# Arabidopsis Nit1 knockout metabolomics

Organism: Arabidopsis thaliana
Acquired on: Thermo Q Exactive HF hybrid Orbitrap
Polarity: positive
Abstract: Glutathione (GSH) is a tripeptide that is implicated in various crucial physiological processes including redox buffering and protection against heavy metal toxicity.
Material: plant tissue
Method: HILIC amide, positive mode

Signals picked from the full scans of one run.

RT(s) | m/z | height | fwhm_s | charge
462 | 260.115 | 1.9e6 | 2 | -
462 | 228.108 | 1.6e6 | 4 | 1
462 | 247.100 | 1.4e6 | 3 | -
462 | 100.112 | 9.9e5 | 15 | -
462 | 113.107 | 8.0e5 | 29 | -
462 | 143.082 | 7.3e5 | 3 | -
462 | 302.135 | 6.1e5 | 5 | -
462 | 163.133 | 2.1e6 | 23 | -
463 | 175.108 | 2.4e6 | 3 | 1
463 | 135.047 | 2.8e6 | 2 | 1
463 | 474.033 | 1.3e6 | 2 | 1
463 | 84.045 | 1.2e6 | 25 | -
463 | 102.128 | 1.2e6 | 7 | -
463 | 191.121 | 1.2e6 | 18 | -
463 | 647.158 | 1.0e6 | 3 | 1
463 | 458.059 | 8.2e5 | 2 | -
463 | 356.120 | 8.1e5 | 2 | -
463 | 163.090 | 6.6e5 | 40 | -
463 | 279.048 | 6.3e5 | 3 | -
463 | 145.170 | 6.0e5 | 21 | -
464 | 325.140 | 2.2e6 | 3 | 1
465 | 333.116 | 1.1e6 | 4 | 1
465 | 349.090 | 6.1e5 | 3 | 1
465 | 213.124 | 5.6e5 | 7 | -
465 | 203.053 | 2.7e6 | 2 | 1
465 | 219.027 | 1.5e6 | 2 | 1
465 | 84.045 | 1.1e6 | 7 | -
465 | 175.119 | 1.1e6 | 7 | -
465 | 205.118 | 8.9e5 | 2 | 1
466 | 461.001 | 5.7e5 | 2 | -
466 | 122.081 | 1.1e6 | 2 | -
467 | 240.171 | 6.2e5 | 3 | -
467 | 148.025 | 6.2e5 | 4 | -
467 | 102.055 | 8.0e5 | 7 | -
467 | 129.102 | 7.7e5 | 7 | -
467 | 400.147 | 7.6e5 | 2 | 1
467 | 334.188 | 7.5e5 | 2 | 1
467 | 132.066 | 5.8e5 | 3 | 1
467 | 122.081 | 2.5e6 | 2 | 1
467 | 229.032 | 1.6e6 | 3 | 1
